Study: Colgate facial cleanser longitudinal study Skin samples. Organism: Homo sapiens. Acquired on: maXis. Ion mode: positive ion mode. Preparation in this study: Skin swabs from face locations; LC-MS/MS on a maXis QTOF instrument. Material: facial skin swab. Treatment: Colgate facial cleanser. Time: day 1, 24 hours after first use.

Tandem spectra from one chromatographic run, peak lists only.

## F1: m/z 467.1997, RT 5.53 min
273.169 20
317.195 20
335.203 8
361.230 14
379.175 10
385.292 9
387.245 100
388.251 20
405.254 9
467.196 82

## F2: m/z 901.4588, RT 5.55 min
263.174 5
371.278 100
372.286 20
415.309 10
451.231 12
473.225 16
474.242 4
821.506 11
822.521 5

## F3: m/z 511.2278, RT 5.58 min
99.043 9
143.107 8
292.187 8
299.192 7
361.221 13
431.278 100
432.280 32
433.285 7
434.287 7
511.225 87

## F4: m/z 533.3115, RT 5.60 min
133.085 14
177.112 9
239.148 10
283.177 8
393.322 92
394.327 19
437.348 44
438.349 10
454.375 100
455.380 25

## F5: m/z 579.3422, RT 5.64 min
89.059 5
133.085 11
177.111 7
327.201 7
481.371 39
482.373 12
498.397 79
499.400 16
503.352 100

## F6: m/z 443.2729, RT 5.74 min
89.061 8
133.081 12
134.090 4
151.095 5
177.111 7
195.126 9
363.311 100
364.315 25

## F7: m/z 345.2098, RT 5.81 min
85.103 24
106.050 19
217.189 18
240.234 100
241.233 21
267.228 28
275.202 19
325.280 18
327.197 19
343.291 18

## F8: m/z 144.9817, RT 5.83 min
103.961 14
121.965 100
131.961 15
144.983 79

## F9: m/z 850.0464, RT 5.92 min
299.928 5
359.944 5
675.976 9
807.996 100
808.996 12
850.041 24

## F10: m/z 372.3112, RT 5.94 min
95.087 19
129.064 14
139.079 16
239.037 21
267.236 21
270.281 13
282.291 25
354.323 17
370.340 22
372.315 100

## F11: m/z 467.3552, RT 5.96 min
89.059 83
133.086 46
155.105 35
175.098 34
177.112 100
221.135 36
229.217 46
273.242 43
379.183 48
451.361 44

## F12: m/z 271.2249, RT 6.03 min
107.087 38
166.075 37
169.087 38
177.156 38
185.150 43
195.181 41
199.144 42
230.242 43
235.206 100
251.240 37

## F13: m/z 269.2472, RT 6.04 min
83.083 36
115.110 38
125.136 49
171.138 49
215.182 46
233.197 47
233.224 87
234.193 42
251.234 100
253.221 78

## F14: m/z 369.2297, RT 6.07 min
107.070 100
171.103 5
187.026 20
212.027 7
268.265 13
306.323 6
327.193 6
353.267 7
367.158 9
367.238 7

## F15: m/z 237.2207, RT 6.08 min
97.103 14
121.105 8
149.137 10
150.137 10
155.148 12
163.071 12
167.139 12
187.098 10
219.211 31
237.218 100

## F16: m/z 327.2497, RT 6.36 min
99.080 40
121.098 40
135.077 46
137.131 49
151.141 44
161.095 53
163.108 42
203.126 39
223.180 66
235.201 100

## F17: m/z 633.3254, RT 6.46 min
89.059 3
177.117 5
221.135 2
239.086 3
371.230 3
513.379 9
514.368 2
553.428 25
554.433 8
633.321 100

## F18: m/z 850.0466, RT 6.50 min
325.267 11
369.294 10
370.304 5
449.267 6
471.237 14
543.955 5
675.981 12
808.003 100
809.009 8
850.046 32

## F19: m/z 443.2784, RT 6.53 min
107.071 86
151.093 11
187.028 31
191.178 12
209.191 10
215.202 10
303.288 100
304.283 11
347.310 18
383.241 39

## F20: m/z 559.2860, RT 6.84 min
89.058 1
133.084 2
177.111 2
283.173 4
285.277 2
439.337 4
479.392 26
480.399 7
481.395 2
559.286 100

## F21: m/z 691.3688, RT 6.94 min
133.087 5
177.113 4
329.303 2
415.254 3
571.416 10
572.424 3
611.471 31
612.478 9
613.477 3
691.366 100

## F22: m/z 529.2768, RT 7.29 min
133.087 2
177.112 2
239.148 7
359.201 1
409.330 2
425.324 1
449.383 31
450.386 11
529.276 100

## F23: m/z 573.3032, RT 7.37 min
89.060 4
133.082 3
177.110 4
283.175 11
299.292 3
453.358 3
493.407 44
494.409 14
495.416 3
573.302 100

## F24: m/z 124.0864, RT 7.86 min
123.088 3
123.963 10
124.087 100

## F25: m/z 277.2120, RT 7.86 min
167.100 12
277.215 100

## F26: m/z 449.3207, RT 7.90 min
97.060 5
133.085 5
177.094 7
203.174 5
239.145 6
245.151 8
447.302 11
447.359 14
447.416 5
449.317 100

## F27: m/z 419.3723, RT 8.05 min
83.088 14
89.062 17
111.116 20
177.104 16
195.124 58
196.127 21
223.099 17
309.118 23
417.324 16
419.368 100

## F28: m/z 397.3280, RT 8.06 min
125.098 6
143.115 3
175.014 10
190.176 3
209.167 3
219.207 5
379.319 17
395.310 3
395.369 3
397.326 100

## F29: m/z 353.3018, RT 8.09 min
95.084 6
99.063 8
117.071 13
135.116 6
200.176 6
261.258 6
307.264 11
308.260 11
331.305 18
353.298 100

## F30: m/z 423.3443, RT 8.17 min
149.138 7
151.112 10
159.062 8
163.145 11
180.078 8
183.114 7
191.181 8
255.225 10
406.337 18
423.343 100

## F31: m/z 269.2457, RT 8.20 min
95.084 49
97.065 31
97.104 67
121.103 30
203.080 34
205.195 100
213.182 37
219.209 47
224.208 32
237.225 47

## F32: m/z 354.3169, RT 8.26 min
121.099 23
126.101 24
217.192 25
275.281 23
286.260 22
293.284 90
311.289 27
331.303 77
352.146 27
354.319 100

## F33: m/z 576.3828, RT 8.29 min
99.040 9
293.179 9
301.269 11
320.190 9
321.279 10
407.380 9
421.238 11
573.910 9
574.409 25
576.379 100

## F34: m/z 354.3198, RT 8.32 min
113.081 17
205.207 14
241.209 17
293.279 14
307.203 17
327.290 22
331.309 37
332.305 23
337.347 15
354.320 100

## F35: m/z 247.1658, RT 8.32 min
124.087 100
206.141 9
231.143 10
247.163 84

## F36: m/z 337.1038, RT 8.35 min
97.099 6
189.132 11
213.177 9
265.107 6
279.117 5
335.221 6
335.256 3
337.100 100

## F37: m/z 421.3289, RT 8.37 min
93.071 10
128.105 9
141.087 10
195.121 8
291.119 7
299.268 7
309.178 8
344.307 8
403.305 12
421.327 100

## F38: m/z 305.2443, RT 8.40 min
139.073 10
189.092 8
199.149 9
303.142 10
305.242 100

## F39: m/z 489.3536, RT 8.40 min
98.072 8
101.070 25
233.114 93
234.117 14
235.121 13
347.269 8
412.363 9
487.252 10
487.333 19
489.349 100

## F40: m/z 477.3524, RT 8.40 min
171.134 9
175.110 11
207.131 8
208.103 8
221.232 8
229.115 8
415.267 10
475.276 10
475.345 12
477.356 100

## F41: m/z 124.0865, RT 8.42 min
122.971 1
123.042 1
123.963 16
124.040 1
124.086 100
124.115 2

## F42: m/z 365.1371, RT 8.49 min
79.060 8
181.080 9
193.124 9
203.111 9
211.102 5
224.208 8
284.003 6
332.189 6
363.269 7
365.138 100

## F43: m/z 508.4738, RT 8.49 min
81.073 27
97.101 24
209.192 21
223.123 69
252.236 29
263.234 28
270.241 32
393.353 23
506.405 29
508.477 100

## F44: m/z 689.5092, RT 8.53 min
686.478 7
687.501 100
689.514 71

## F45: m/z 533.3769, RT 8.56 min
111.080 4
219.097 7
280.271 5
283.175 6
339.303 4
407.281 4
453.254 4
516.478 5
531.362 5
533.379 100

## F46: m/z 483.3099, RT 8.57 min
105.035 6
127.074 7
127.112 6
135.079 5
189.129 6
225.164 6
384.248 6
399.274 5
481.412 7
483.307 100

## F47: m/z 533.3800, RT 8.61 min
205.158 3
262.243 4
280.263 4
296.252 4
298.280 5
415.818 3
516.479 3
531.367 6
531.395 6
533.382 100

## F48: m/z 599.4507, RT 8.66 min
115.076 61
117.090 56
127.154 66
173.150 87
193.124 70
205.137 62
233.185 87
243.175 56
399.267 69
597.417 100

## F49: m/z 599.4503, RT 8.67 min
117.091 3
119.082 5
233.176 5
281.201 3
298.277 3
317.166 4
345.172 3
580.531 4
597.413 5
599.449 100

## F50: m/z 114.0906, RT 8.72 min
114.025 17
114.076 20
114.091 100
114.497 4

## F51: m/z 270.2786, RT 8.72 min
105.070 15
139.082 22
149.084 22
156.089 14
181.078 11
191.146 18
193.125 15
211.101 14
217.188 21
270.275 100

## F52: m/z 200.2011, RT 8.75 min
130.313 3
200.200 100

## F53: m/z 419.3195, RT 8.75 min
85.103 41
127.146 100
146.986 26
149.024 17
200.148 17
219.112 16
275.159 19
293.184 38
294.183 20
335.304 16

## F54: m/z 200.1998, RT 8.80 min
156.978 8
169.047 16
181.062 8
198.178 19
200.198 100

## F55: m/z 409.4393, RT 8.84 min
97.103 100
98.106 97
111.114 60
113.133 69
139.150 75
141.156 57
175.116 64
227.239 71
293.177 60
393.348 57

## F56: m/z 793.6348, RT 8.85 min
117.090 21
145.120 100
175.128 8
218.186 4
233.174 12
243.197 4
289.234 39
361.297 6

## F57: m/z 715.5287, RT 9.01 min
165.093 49
175.138 82
187.150 51
255.229 46
295.267 75
348.296 44
407.295 50
712.609 49
713.500 100
713.536 61

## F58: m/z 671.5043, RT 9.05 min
117.095 7
118.095 5
282.276 5
300.285 8
335.223 5
339.291 5
349.264 5
390.226 4
429.256 5
671.503 100

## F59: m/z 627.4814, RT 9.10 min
115.114 10
117.091 11
133.087 6
173.153 21
188.135 6
233.169 12
268.240 8
375.251 8
625.515 7
627.481 100

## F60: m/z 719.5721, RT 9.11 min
281.248 100
282.252 25
327.085 16
383.140 19
439.200 41
495.272 43
551.326 29
607.385 36
663.458 88
664.457 13

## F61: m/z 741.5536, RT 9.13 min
117.091 16
175.129 13
239.088 13
299.059 37
359.030 12
415.042 10
429.080 15
503.108 30
505.106 16
741.544 100

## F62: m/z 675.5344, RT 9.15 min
117.096 7
175.133 9
219.213 6
225.183 6
231.196 6
233.180 11
281.248 100
282.247 28
291.213 8
310.303 6

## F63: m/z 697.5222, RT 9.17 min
173.151 5
175.129 3
281.247 5
282.251 6
379.261 4
443.315 4
660.613 4
679.426 4
695.521 4
697.524 100

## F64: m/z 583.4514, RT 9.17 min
109.079 7
117.090 6
152.114 7
215.163 6
221.153 6
263.167 6
451.275 6
580.541 8
581.277 6
583.453 100

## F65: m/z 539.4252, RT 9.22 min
87.049 6
135.115 9
227.189 7
253.216 6
282.278 17
417.001 7
477.285 6
522.488 11
537.535 6
539.427 100

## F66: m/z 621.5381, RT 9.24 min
175.130 38
197.227 39
213.186 36
255.270 96
269.249 100
270.254 25
313.310 67
314.310 60
619.491 30
621.535 39

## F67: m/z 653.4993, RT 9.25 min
87.047 51
115.114 26
173.155 52
175.135 71
177.125 31
275.168 25
307.264 24
338.116 24
497.379 29
653.502 100

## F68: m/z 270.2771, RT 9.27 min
81.069 11
109.100 10
165.069 9
167.108 4
183.102 13
199.150 9
211.096 9
270.276 100

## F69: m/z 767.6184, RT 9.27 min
101.094 8
117.091 9
131.071 8
169.197 8
175.144 16
227.238 36
228.239 16
285.281 100
286.280 14
343.321 28

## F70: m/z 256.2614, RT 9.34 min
95.082 17
195.122 25
212.097 12
219.130 18
240.207 18
256.260 100

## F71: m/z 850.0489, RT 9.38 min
117.091 16
175.134 7
233.176 9
431.945 4
563.973 5
655.967 5
675.978 7
808.002 100
809.012 21
850.050 56

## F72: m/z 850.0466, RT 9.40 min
115.076 6
175.131 7
233.174 8
255.239 5
431.946 6
523.963 4
675.999 14
808.007 100
809.008 17
850.049 57

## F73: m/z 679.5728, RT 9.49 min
115.107 43
117.092 100
173.151 41
175.133 46
227.205 56
283.258 49
284.268 62
291.217 41
313.308 58
677.382 48

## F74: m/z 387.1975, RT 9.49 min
139.076 10
227.159 10
228.012 15
255.255 9
289.024 15
326.037 12
341.194 11
385.261 40
385.338 14
387.201 100

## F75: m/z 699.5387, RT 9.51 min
159.136 3
200.151 3
227.239 2
245.225 2
249.192 3
337.273 2
417.227 2
697.504 4
697.586 6
699.540 100

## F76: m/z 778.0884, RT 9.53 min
227.204 14
234.183 19
241.216 14
297.933 17
561.973 19
693.990 100
695.000 17
736.051 36
737.043 13
778.092 37

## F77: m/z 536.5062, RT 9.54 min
244.128 15
249.135 15
252.261 20
264.268 100
282.278 58
352.812 18
426.801 19
456.295 16
518.477 33
519.489 26

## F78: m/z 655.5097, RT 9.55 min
113.131 4
125.132 3
139.110 4
173.113 3
229.218 3
283.262 4
304.285 4
430.278 3
652.524 3
655.511 100

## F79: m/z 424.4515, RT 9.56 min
87.044 5
180.993 9
191.176 6
203.166 6
263.080 7
299.266 4
347.208 5
378.379 5
382.967 5
424.453 100

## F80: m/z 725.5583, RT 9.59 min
99.084 3
160.967 3
243.143 3
271.156 3
310.276 3
411.363 5
496.286 4
723.551 4
723.601 3
725.552 100

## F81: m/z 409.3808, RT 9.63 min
101.057 24
109.101 39
137.131 22
149.131 29
190.166 21
199.157 22
223.112 27
249.257 29
286.270 26
409.386 100

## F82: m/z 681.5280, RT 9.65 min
115.075 2
132.097 2
189.124 1
206.205 2
253.215 2
268.255 2
286.285 1
397.368 1
599.938 2
681.525 100

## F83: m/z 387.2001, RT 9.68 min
99.045 13
113.061 27
223.048 14
232.168 29
286.066 19
322.354 17
341.208 17
385.210 12
385.250 39
387.202 100

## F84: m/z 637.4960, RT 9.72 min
171.108 2
235.196 2
256.265 2
264.266 4
321.204 2
411.297 2
424.360 2
605.542 2
634.557 2
637.499 100

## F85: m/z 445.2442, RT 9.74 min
147.116 17
169.124 18
183.206 19
193.123 5
359.024 12
399.229 30
443.325 41
445.245 100

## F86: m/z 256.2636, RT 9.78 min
181.126 62
229.155 76
237.174 35
239.147 53
239.190 100

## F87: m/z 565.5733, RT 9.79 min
97.099 22
171.066 26
266.282 25
282.277 100
283.282 25
309.324 31
310.305 96
311.318 39
502.419 22
563.383 23

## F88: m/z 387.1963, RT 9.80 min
294.054 9
311.225 13
341.200 12
385.261 28
387.196 100

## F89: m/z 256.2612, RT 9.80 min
179.102 20
214.099 21
238.223 15
256.260 100

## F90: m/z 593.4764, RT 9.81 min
198.229 3
255.272 4
291.157 5
310.302 5
327.339 5
332.997 3
339.351 4
589.441 4
591.492 6
593.472 100

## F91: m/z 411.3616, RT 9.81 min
99.076 17
119.088 19
124.083 14
175.104 10
337.094 9
375.124 8
379.321 12
409.271 9
409.370 15
411.367 100

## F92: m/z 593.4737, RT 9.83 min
115.070 4
171.106 3
223.078 3
240.113 6
250.249 4
277.152 4
310.310 7
355.063 4
591.362 4
593.472 100

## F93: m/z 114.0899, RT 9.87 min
113.075 20
114.092 100
114.128 12

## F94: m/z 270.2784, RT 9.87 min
233.154 9
251.199 15
254.204 15
270.281 100

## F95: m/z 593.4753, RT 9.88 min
115.087 9
175.130 6
281.135 5
311.308 8
337.094 6
340.290 6
426.016 5
472.100 5
591.437 5
593.471 100

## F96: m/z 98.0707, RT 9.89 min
97.075 5
98.068 100

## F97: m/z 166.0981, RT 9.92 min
83.056 26
125.083 100
148.086 32
148.947 51

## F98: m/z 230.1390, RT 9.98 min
105.033 5
107.065 15
117.090 7
121.974 9
124.087 7
139.983 7
149.072 5
153.960 7
167.072 7
230.140 100

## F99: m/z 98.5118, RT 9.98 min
77.999 15
87.004 100
88.004 42
90.948 11
96.010 32
97.009 17

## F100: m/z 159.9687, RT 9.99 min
111.947 13
113.963 10
115.980 7
117.960 15
128.947 14
131.972 10
133.989 12
142.943 7
149.982 8
159.968 100

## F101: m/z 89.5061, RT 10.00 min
77.999 7
87.005 100
